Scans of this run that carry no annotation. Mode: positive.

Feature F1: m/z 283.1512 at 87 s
peak, Ion m/z, intensity
1, 156.048, 5
2, 164.920, 23
3, 164.930, 9
4, 283.151, 100

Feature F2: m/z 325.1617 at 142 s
peak, Ion m/z, intensity
1, 55.900, 4
2, 71.074, 4
3, 79.052, 4
4, 91.888, 6
5, 120.081, 7
6, 120.157, 4
7, 190.227, 5
8, 229.017, 5
9, 307.151, 11
10, 325.161, 100

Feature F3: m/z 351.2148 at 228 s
peak, Ion m/z, intensity
1, 61.038, 16
2, 80.948, 59
3, 90.977, 58
4, 129.876, 18
5, 154.104, 20
6, 163.075, 24
7, 194.115, 34
8, 241.908, 21
9, 287.311, 22
10, 351.214, 100

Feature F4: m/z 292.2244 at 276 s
peak, Ion m/z, intensity
1, 69.071, 6
2, 80.948, 6
3, 109.101, 6
4, 147.080, 6
5, 151.112, 9
6, 160.049, 6
7, 179.143, 6
8, 190.955, 6
9, 275.200, 6
10, 292.224, 100

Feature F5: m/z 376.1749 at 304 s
peak, Ion m/z, intensity
1, 58.058, 4
2, 75.882, 6
3, 90.977, 7
4, 96.914, 6
5, 103.012, 6
6, 149.059, 100
7, 150.063, 14
8, 167.936, 5
9, 219.135, 6
10, 337.104, 52

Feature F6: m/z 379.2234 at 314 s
peak, Ion m/z, intensity
1, 73.065, 11
2, 90.977, 7
3, 91.886, 5
4, 106.950, 6
5, 107.967, 11
6, 175.015, 100
7, 193.026, 20
8, 249.088, 29
9, 305.150, 8
10, 379.223, 7

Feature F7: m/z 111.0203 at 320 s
peak, Ion m/z, intensity
1, 56.965, 3
2, 60.045, 4
3, 72.938, 4
4, 77.999, 13
5, 87.004, 100
6, 88.005, 63
7, 89.002, 33
8, 96.010, 8
9, 97.010, 28
10, 98.008, 12

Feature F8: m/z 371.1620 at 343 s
peak, Ion m/z, intensity
1, 90.977, 38
2, 91.886, 9
3, 91.889, 10
4, 119.147, 5
5, 135.918, 4
6, 178.997, 5
7, 236.907, 7
8, 288.767, 4
9, 371.162, 100

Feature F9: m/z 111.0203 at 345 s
peak, Ion m/z, intensity
1, 72.938, 5
2, 77.999, 14
3, 87.004, 100
4, 88.005, 72
5, 89.002, 31
6, 90.948, 3
7, 96.010, 6
8, 97.010, 29
9, 98.008, 16

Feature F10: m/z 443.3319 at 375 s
peak, Ion m/z, intensity
1, 78.044, 4
2, 80.948, 6
3, 90.977, 32
4, 99.135, 4
5, 120.855, 5
6, 144.113, 4
7, 158.964, 7
8, 167.944, 4
9, 385.178, 18
10, 443.334, 100

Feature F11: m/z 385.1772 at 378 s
peak, Ion m/z, intensity
1, 56.944, 5
2, 63.994, 5
3, 90.977, 29
4, 91.888, 7
5, 317.206, 21
6, 318.167, 7
7, 385.178, 100

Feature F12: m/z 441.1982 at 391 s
peak, Ion m/z, intensity
1, 64.983, 6
2, 90.977, 73
3, 158.964, 18
4, 177.916, 7
5, 193.859, 6
6, 205.134, 6
7, 217.948, 6
8, 275.876, 6
9, 373.211, 100
10, 374.214, 30

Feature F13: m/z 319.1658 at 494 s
peak, Ion m/z, intensity
1, 90.977, 3
2, 182.894, 1
3, 184.889, 26
4, 194.883, 1
5, 213.113, 1
6, 252.876, 4
7, 278.041, 1
8, 278.139, 1
9, 298.685, 1
10, 319.166, 100

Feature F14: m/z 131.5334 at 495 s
peak, Ion m/z, intensity
1, 78.999, 3
2, 88.005, 100
3, 89.002, 43
4, 90.001, 3
5, 97.010, 39
6, 98.007, 17
7, 100.014, 4
8, 115.964, 39
9, 116.972, 5
10, 117.960, 16

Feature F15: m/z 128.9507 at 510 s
peak, Ion m/z, intensity
1, 77.999, 16
2, 84.045, 4
3, 86.007, 6
4, 87.004, 100
5, 96.010, 7
6, 97.008, 2
7, 111.968, 4
8, 113.964, 72

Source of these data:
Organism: Homo sapiens
Mass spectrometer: Q Exactive
Study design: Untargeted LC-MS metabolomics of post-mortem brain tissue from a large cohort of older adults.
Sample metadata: material: brain tissue
Study: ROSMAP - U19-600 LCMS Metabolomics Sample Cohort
